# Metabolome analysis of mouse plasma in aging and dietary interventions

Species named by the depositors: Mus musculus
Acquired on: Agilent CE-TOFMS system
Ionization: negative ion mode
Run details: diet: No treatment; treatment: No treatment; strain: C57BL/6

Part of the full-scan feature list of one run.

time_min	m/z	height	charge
0.10	124.031	2.7e3	-
0.11	61.948	1.4e3	-
0.13	91.004	6.9e3	-
0.13	60.718	3.3e3	-
0.13	60.945	2.9e3	-
0.13	118.806	1.9e3	-
0.14	119.988	7.0e3	-
0.14	120.818	3.1e3	-
0.14	121.311	2.3e3	-
0.14	121.362	2.1e3	-
0.15	120.173	8.3e3	-
0.15	121.477	2.0e3	-
0.16	118.552	1.9e3	-
0.16	118.781	1.8e3	-
0.17	60.918	2.7e3	-
0.17	118.686	1.8e3	-
0.18	61.477	1.9e3	-
0.20	121.227	2.3e3	-
0.22	119.963	7.2e3	-
0.23	58.772	4.5e3	-
0.23	61.546	1.8e3	-
0.24	58.892	4.2e3	-
0.24	120.991	2.6e3	-
0.24	137.044	1.9e3	-
0.24	134.048	1.8e3	-
0.25	58.534	2.8e3	-
0.26	60.121	9.4e3	-
0.26	121.798	1.5e3	-
0.27	120.722	3.5e3	-
0.27	60.900	2.6e3	-
0.28	122.037	2.9e3	-
0.28	120.933	2.7e3	-
0.28	75.980	1.9e3	-
0.28	62.086	1.4e3	-
0.30	120.754	3.2e3	-
0.30	121.144	2.9e3	-
0.30	118.933	2.0e3	-
0.30	121.908	1.5e3	-
0.32	92.147	7.4e3	-
0.32	91.034	2.5e3	-
0.33	92.314	2.6e3	-
0.33	194.989	1.4e3	-
0.34	121.714	1.7e3	-
0.35	118.306	2.2e3	-
0.35	121.561	1.8e3	-
0.36	120.921	2.8e3	-
0.36	121.394	2.3e3	-
0.36	118.035	2.0e3	-
0.40	60.167	7.2e3	-
0.41	59.896	8.7e3	-
0.41	121.253	2.4e3	-
0.41	61.555	1.7e3	-
0.45	118.870	1.7e3	-
0.46	60.909	2.6e3	-
0.46	61.254	2.2e3	-
0.47	120.275	6.0e3	-
0.47	61.619	1.7e3	-
0.50	120.211	7.1e3	-
0.50	91.036	2.9e3	-
0.50	62.067	1.8e3	-
0.50	92.426	1.8e3	-
0.50	61.898	1.4e3	-
0.51	121.138	3.0e3	-
0.52	124.031	2.5e3	-
0.52	121.446	2.0e3	-
0.53	60.809	3.0e3	-
0.54	58.968	4.8e3	-
0.54	118.553	2.0e3	-
0.55	144.991	1.7e3	-
0.56	60.700	3.3e3	-
0.56	118.686	2.0e3	-
0.60	120.174	8.5e3	-
0.60	124.036	2.8e3	-
0.60	61.145	2.7e3	-
0.61	58.812	4.4e3	-
0.61	122.038	2.7e3	-
0.61	121.490	1.9e3	-
0.62	194.989	1.5e3	-
0.62	61.743	1.5e3	-
0.63	60.167	7.2e3	-
0.63	58.839	4.6e3	-
0.63	120.946	2.7e3	-
0.63	61.857	1.6e3	-
0.64	60.203	6.8e3	-
0.64	58.910	4.3e3	-
0.64	60.882	2.9e3	-
0.65	120.243	6.5e3	-
0.65	58.848	4.3e3	-
0.65	58.803	4.3e3	-
0.65	120.652	3.7e3	-
0.65	60.845	3.1e3	-
0.67	59.792	1.1e4	-
0.67	59.837	9.8e3	-
0.69	96.974	1.4e3	-
0.70	60.705	3.3e3	-
0.70	60.904	2.9e3	-
0.71	58.763	4.4e3	-
0.71	120.512	4.4e3	-
0.71	58.687	4.1e3	-
0.71	118.439	2.0e3	-
